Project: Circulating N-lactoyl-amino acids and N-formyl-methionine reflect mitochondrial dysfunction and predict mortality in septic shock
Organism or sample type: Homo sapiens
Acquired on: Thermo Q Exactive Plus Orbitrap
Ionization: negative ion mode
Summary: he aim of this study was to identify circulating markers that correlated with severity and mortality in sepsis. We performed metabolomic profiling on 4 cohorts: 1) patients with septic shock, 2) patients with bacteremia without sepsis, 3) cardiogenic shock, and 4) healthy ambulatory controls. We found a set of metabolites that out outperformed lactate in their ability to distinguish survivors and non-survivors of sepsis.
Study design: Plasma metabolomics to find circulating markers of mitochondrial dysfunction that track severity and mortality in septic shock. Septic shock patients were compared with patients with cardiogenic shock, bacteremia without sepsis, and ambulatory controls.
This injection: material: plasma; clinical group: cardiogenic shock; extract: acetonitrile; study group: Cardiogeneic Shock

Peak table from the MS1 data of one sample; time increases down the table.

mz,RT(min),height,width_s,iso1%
116.072,3.94,4.1e4,25,-
170.833,3.94,3.6e4,7,-
156.030,3.94,3.2e4,5,-
112.052,3.97,6.5e5,9,-
201.054,3.97,5.1e5,8,-
266.804,3.97,4.1e5,11,-
173.004,3.97,2.7e5,9,-
284.775,3.97,2.1e5,12,-
203.051,3.97,1.9e5,8,-
324.763,3.97,1.0e5,9,-
172.098,3.97,9.9e4,6,-
329.923,3.97,9.8e4,11,-
342.734,3.97,8.7e4,10,-
344.731,3.97,8.2e4,9,-
185.045,3.97,7.6e4,5,-
236.057,3.97,7.4e4,5,-
132.954,3.97,7.4e4,8,-
330.754,3.97,6.5e4,7,-
224.819,3.97,5.8e4,10,-
400.693,3.97,5.7e4,6,-
388.713,3.97,5.5e4,7,-
143.035,3.97,5.1e4,5,-
273.092,3.97,4.2e4,9,-
143.021,3.97,3.8e4,11,-
129.031,3.97,3.5e4,5,-
152.035,3.97,3.2e4,8,-
242.985,3.97,2.5e4,5,-
131.071,3.99,1.6e5,9,-
220.024,3.99,1.6e5,5,-
161.082,3.99,4.2e4,5,-
230.997,4.01,1.0e5,5,-
121.944,4.01,1.0e5,15,-
523.255,4.01,8.3e4,6,-
144.111,4.01,3.6e4,7,-
685.928,4.03,4.8e5,6,-
613.906,4.03,3.4e5,6,17
119.947,4.03,2.9e5,14,-
627.953,4.03,2.8e5,6,18
471.033,4.03,2.7e5,5,-
182.032,4.03,1.7e5,14,-
687.925,4.03,1.7e5,6,-
250.982,4.03,1.2e5,4,-
273.108,4.03,1.1e5,5,-
631.947,4.03,8.2e4,5,-
127.001,4.03,7.4e4,14,-
398.105,4.03,6.1e4,6,-
87.020,4.03,5.6e4,23,-
209.013,4.03,5.6e4,5,-
809.808,4.03,5.0e4,11,-
106.041,4.03,4.9e4,16,-
311.912,4.03,4.2e4,5,-
121.030,4.05,6.6e5,7,7
227.104,4.05,4.0e5,5,-
378.956,4.05,2.2e5,7,-
285.086,4.05,1.6e5,5,-
371.105,4.05,1.6e5,16,-
147.030,4.05,1.5e5,13,-
436.914,4.05,1.2e5,6,-
215.068,4.05,1.1e5,10,-
442.142,4.05,9.5e4,16,-
434.917,4.05,9.3e4,5,-
394.930,4.05,7.7e4,5,-
392.933,4.05,7.6e4,5,-
373.102,4.05,6.2e4,16,-
179.038,4.05,5.4e4,19,-
378.242,4.05,5.1e4,9,-
313.909,4.05,4.2e4,5,-
270.976,4.07,6.2e5,5,-
116.051,4.07,5.6e5,7,-
319.000,4.07,4.5e5,7,-
487.113,4.07,3.3e5,4,-
320.997,4.07,3.0e5,7,-
131.035,4.07,3.0e5,8,-
188.057,4.07,2.8e5,6,-
376.959,4.07,2.3e5,6,-
291.997,4.07,2.0e5,9,-
98.949,4.07,1.8e5,23,-
204.080,4.07,1.8e5,5,-
142.066,4.07,1.4e5,5,-
231.078,4.07,1.3e5,4,-
334.974,4.07,1.1e5,6,-
158.061,4.07,8.7e4,5,-
547.069,4.07,8.4e4,5,-
336.971,4.07,8.1e4,7,-
380.953,4.07,7.7e4,5,-
264.089,4.09,4.5e5,6,-
93.035,4.09,3.6e5,5,-
260.082,4.09,3.4e5,6,-
196.048,4.09,3.3e5,6,-
277.015,4.09,3.2e5,7,-
174.038,4.09,2.3e5,12,-
789.862,4.09,2.0e5,5,-
144.046,4.09,1.8e5,19,-
356.070,4.09,1.4e5,7,-
279.012,4.09,1.2e5,5,-
283.012,4.09,1.1e5,7,-
357.067,4.11,4.6e5,8,-
163.061,4.11,4.4e5,8,-
215.033,4.11,3.8e5,8,-
79.990,4.11,3.5e5,6,-
165.069,4.11,2.5e5,7,-
118.031,4.11,2.5e5,9,-
767.873,4.11,2.4e5,7,-
114.024,4.11,2.1e5,9,-
360.077,4.11,1.6e5,7,-
298.990,4.11,1.3e5,8,-
126.017,4.11,1.3e5,28,-
149.993,4.11,1.2e5,8,-
80.211,4.11,1.1e5,6,-
769.870,4.11,1.1e5,8,-
115.021,4.13,7.0e5,10,-
746.907,4.13,4.6e5,8,-
253.093,4.13,4.1e5,6,-
293.034,4.13,3.5e5,6,-
74.024,4.13,3.4e5,6,-
296.043,4.13,3.2e5,6,-
80.212,4.13,2.7e5,7,-
217.012,4.13,2.5e5,6,-
779.844,4.13,2.5e5,7,-
185.076,4.13,2.0e5,6,-
160.041,4.13,1.6e5,12,-
748.904,4.13,1.6e5,7,-
773.943,4.15,4.3e5,5,-
741.870,4.15,3.8e5,7,-
227.033,4.15,2.6e5,6,-
207.058,4.15,2.2e5,7,-
125.001,4.15,1.9e5,7,-
206.067,4.15,1.6e5,9,-
148.980,4.15,1.6e5,7,-
204.030,4.15,1.4e5,6,-
80.102,4.15,9.5e4,6,-
154.012,4.15,9.1e4,8,-
89.013,4.16,7.0e5,8,-
89.017,4.16,6.8e5,8,-
203.072,4.16,4.2e5,6,-
92.039,4.16,3.7e5,9,-
215.054,4.16,3.4e5,5,-
92.044,4.16,3.4e5,7,-
207.078,4.16,3.3e5,7,-
743.933,4.16,2.7e5,7,-
193.071,4.16,2.6e5,8,-
743.867,4.16,2.2e5,7,-
206.075,4.16,1.9e5,5,-
72.009,4.16,1.7e5,36,-
185.043,4.18,3.5e5,5,-
146.983,4.18,3.5e5,10,-
215.073,4.18,3.2e5,5,-
92.046,4.18,2.0e5,9,-
218.064,4.18,9.1e4,5,-
103.045,4.20,1.5e5,6,-
221.006,4.20,1.4e5,8,-
336.657,4.22,4.5e5,7,45
130.136,4.22,3.4e5,6,-
129.019,4.22,1.5e5,10,-
115.921,4.22,1.5e5,6,-
674.321,4.22,1.4e5,5,-
190.072,4.24,2.4e5,5,-
212.090,4.24,2.1e5,5,-
86.206,4.24,1.7e5,6,-
116.072,4.24,1.6e5,7,-
175.025,4.24,6.1e4,6,-
158.082,4.26,4.2e5,7,-
131.084,4.26,2.9e5,7,-
93.096,4.26,2.8e5,7,-
859.809,4.26,2.5e5,14,-
223.098,4.26,1.6e5,7,-
269.055,4.26,1.3e5,8,-
861.806,4.26,1.0e5,13,-
940.926,4.28,3.9e5,6,-
96.212,4.28,2.5e5,6,-
90.316,4.28,1.5e5,10,-
858.855,4.28,1.2e5,10,-
143.046,4.28,1.1e5,7,-
203.589,4.28,7.8e4,9,-
166.984,4.28,7.4e4,14,-
873.827,4.28,7.4e4,9,-
279.233,4.28,7.0e4,17,-
198.385,4.28,5.9e4,7,-
821.853,4.30,7.0e5,8,25
90.317,4.30,6.5e5,6,-
92.876,4.30,5.0e5,8,-
193.964,4.30,4.9e5,8,-
860.866,4.30,4.4e5,8,-
92.989,4.30,4.2e5,7,-
91.051,4.30,3.4e5,7,-
86.431,4.30,3.2e5,6,-
253.108,4.30,2.3e5,7,-
271.155,4.30,2.2e5,7,-
227.129,4.30,1.7e5,8,-
129.092,4.30,1.0e5,47,-
208.969,4.30,9.7e4,6,-
90.987,4.30,7.9e4,6,-
93.097,4.32,6.4e5,6,-
90.426,4.32,2.6e5,8,-
202.958,4.32,1.8e5,8,-
879.861,4.32,1.8e5,8,-
93.209,4.32,1.3e5,6,-
356.099,4.32,1.2e5,6,-
194.215,4.32,8.4e4,8,-
119.045,4.32,7.8e4,10,-
269.213,4.32,7.5e4,14,-
857.852,4.34,5.3e5,10,-
90.539,4.34,2.2e5,8,-
153.031,4.34,2.1e5,6,-
99.020,4.34,1.4e5,103,-
812.596,4.34,1.4e5,5,-
126.953,4.34,1.3e5,8,-
171.066,4.34,1.2e5,7,-
126.859,4.34,9.8e4,6,-
157.087,4.34,8.2e4,51,-
162.839,4.34,5.7e4,12,-
140.010,4.36,3.3e5,5,-
539.250,4.36,2.9e5,6,-
139.026,4.36,1.8e5,6,-
96.021,4.36,1.7e5,6,-
567.318,4.36,1.5e5,11,-
158.939,4.36,1.3e5,13,-
97.005,4.36,1.1e5,5,-
527.213,4.36,9.2e4,5,-
893.786,4.36,7.5e4,12,-
277.083,4.38,2.5e5,8,17
895.889,4.38,1.6e5,11,-
489.178,4.38,1.5e5,7,-
613.361,4.38,9.8e4,5,-
231.941,4.38,8.3e4,5,-
244.083,4.38,6.4e4,5,-
222.884,4.38,3.8e4,29,-
254.080,4.40,2.4e5,6,-
269.140,4.40,1.6e5,5,-
225.113,4.40,1.0e5,6,-
216.088,4.40,8.7e4,6,-
149.046,4.42,5.2e5,8,-
158.082,4.42,4.8e5,7,9
147.066,4.42,4.4e5,7,-
217.053,4.42,9.6e4,6,-
261.029,4.42,8.0e4,4,-
811.761,4.42,5.2e4,5,-
102.038,4.42,5.1e4,38,-
270.976,4.42,3.8e4,6,-
108.046,4.42,3.8e4,38,-
174.038,4.42,3.0e4,8,-
131.084,4.44,1.7e5,6,-
219.078,4.44,9.5e4,6,-
171.028,4.44,8.2e4,17,-
295.808,4.44,5.6e4,35,-
318.997,4.44,4.5e4,5,-
123.056,4.44,3.3e4,37,-
141.092,4.44,3.3e4,20,-
115.021,4.44,3.1e4,17,-
128.072,4.46,3.1e5,7,-
212.091,4.46,2.2e5,7,-
115.921,4.46,9.9e4,12,-
267.124,4.46,8.8e4,7,-
210.932,4.46,7.3e4,10,-
170.080,4.46,5.9e4,8,-
186.046,4.46,5.3e4,5,-
137.892,4.46,5.1e4,10,-
217.119,4.46,3.6e4,6,-
185.082,4.46,2.9e4,18,-
127.040,4.46,2.6e4,25,-
152.035,4.46,2.3e4,16,-
130.082,4.48,2.7e5,7,-
135.895,4.48,1.4e5,16,-
194.906,4.48,1.0e5,10,-
146.082,4.48,3.7e4,7,-
172.062,4.48,2.9e4,18,-
181.014,4.48,2.7e4,6,-
196.843,4.48,2.6e4,18,-
244.932,4.48,2.6e4,17,-
209.934,4.48,2.2e4,8,-
797.831,4.50,2.5e5,17,23
152.996,4.50,1.8e5,5,-
208.935,4.50,1.7e5,11,-
936.916,4.50,8.9e4,6,-
929.851,4.50,7.6e4,5,-
118.918,4.50,4.7e4,12,-
871.781,4.50,4.0e4,12,-
159.103,4.50,3.0e4,22,-
833.806,4.52,4.7e5,13,19
133.051,4.52,2.2e5,6,-
122.025,4.52,9.7e4,11,-
869.782,4.52,6.6e4,11,-
859.832,4.52,6.3e4,12,-
228.070,4.52,4.9e4,6,-
915.809,4.52,4.2e4,11,-
849.781,4.52,3.9e4,15,-
879.831,4.52,3.9e4,10,-
141.011,4.52,3.6e4,17,-
123.009,4.52,2.4e4,24,-
107.025,4.52,2.2e4,20,-
144.067,4.54,5.4e5,7,8
137.036,4.54,4.0e5,7,-
187.038,4.54,3.7e5,7,-
189.035,4.54,1.4e5,6,-
93.046,4.54,1.2e5,6,-
260.024,4.54,1.1e5,8,-
249.079,4.54,6.3e4,7,-
211.083,4.54,5.8e4,7,-
176.056,4.54,4.8e4,5,-
215.129,4.54,4.0e4,11,-
891.765,4.54,4.0e4,12,-
167.932,4.54,3.3e4,8,-
220.083,4.54,2.6e4,18,-
304.044,4.54,2.3e4,7,-
142.051,4.56,6.6e5,7,8
150.040,4.56,3.5e5,7,-
74.025,4.56,3.1e5,13,-
100.041,4.56,1.1e5,12,-
283.079,4.56,7.8e4,11,-
279.089,4.56,4.6e4,8,-
146.966,4.56,4.5e4,10,-
215.104,4.56,3.6e4,11,-
157.037,4.56,2.5e4,11,-
77.021,4.58,6.1e5,6,-
924.899,4.58,2.2e5,7,26
230.047,4.58,1.3e5,7,-
310.108,4.58,1.3e5,6,-
173.026,4.58,1.2e5,6,-
159.011,4.58,1.1e5,5,-
188.036,4.58,9.0e4,7,-
918.905,4.58,8.3e4,5,-
206.002,4.58,6.9e4,6,-
369.134,4.58,5.8e4,6,-
113.061,4.58,4.9e4,12,-
92.006,4.58,3.4e4,12,-
878.948,4.58,3.4e4,10,-
119.947,4.58,3.4e4,16,-
205.119,4.58,3.3e4,14,-
213.079,4.58,3.1e4,24,-
208.000,4.58,2.9e4,6,-
222.968,4.58,2.8e4,29,-
939.772,4.58,2.6e4,6,-
140.962,4.58,2.6e4,22,-
258.075,4.60,6.0e5,6,7
102.020,4.60,6.0e5,7,-
126.020,4.60,5.3e5,10,6
920.885,4.60,2.2e5,6,27
914.924,4.60,1.9e5,7,25
94.925,4.60,1.8e5,13,-
222.099,4.60,1.1e5,7,-
927.862,4.60,7.9e4,5,-
761.832,4.60,5.1e4,6,-
198.090,4.60,4.9e4,10,-
527.286,4.60,4.8e4,6,-
365.120,4.60,4.3e4,7,-
938.967,4.60,4.3e4,8,-
172.030,4.60,4.2e4,5,-
799.805,4.60,4.1e4,5,-
950.899,4.60,3.5e4,6,-
285.094,4.60,3.1e4,5,-
371.105,4.60,2.9e4,11,-
229.008,4.60,2.9e4,6,-
198.976,4.60,2.6e4,7,-
855.788,4.60,2.5e4,8,-
139.022,4.62,1.2e5,11,-
82.030,4.62,1.1e5,10,-
183.012,4.62,5.0e4,11,-
96.922,4.62,3.1e4,10,-
186.046,4.62,2.3e4,8,-
201.989,4.62,2.2e4,7,-
483.151,4.62,2.2e4,5,-
211.098,4.62,2.2e4,11,-
171.041,4.64,4.4e5,5,-
255.088,4.64,3.4e5,6,-
195.811,4.64,2.5e5,5,-
92.928,4.64,2.5e5,13,-
326.125,4.64,1.9e5,8,-
181.010,4.64,1.3e5,12,-
157.026,4.64,7.2e4,5,-
147.066,4.64,7.0e4,7,-
259.013,4.64,5.5e4,6,-
199.059,4.64,5.4e4,13,-
250.982,4.64,4.1e4,12,-
132.997,4.64,3.5e4,11,-
892.926,4.66,7.0e5,5,27
99.007,4.66,2.8e5,18,-
116.973,4.66,2.3e5,12,-
130.974,4.66,1.7e5,6,-
328.107,4.66,1.2e5,7,-
102.056,4.66,1.0e5,8,-
74.962,4.66,8.0e4,12,-
172.958,4.66,7.5e4,38,-
113.036,4.66,7.5e4,38,-
543.281,4.66,7.3e4,8,33
100.986,4.66,6.9e4,12,-
152.049,4.66,6.8e4,6,-
332.145,4.66,6.2e4,8,-
324.094,4.66,5.0e4,7,-
246.981,4.66,4.9e4,10,-
156.965,4.66,3.9e4,8,-
76.959,4.66,3.3e4,12,-
187.073,4.66,3.2e4,26,-
187.109,4.66,3.2e4,12,-
222.937,4.66,3.2e4,8,-
182.989,4.66,2.7e4,7,-
263.012,4.66,2.3e4,5,-
96.970,4.68,3.0e5,16,-
98.967,4.68,1.1e5,22,-
198.114,4.68,6.8e4,5,-
217.119,4.68,3.8e4,6,-
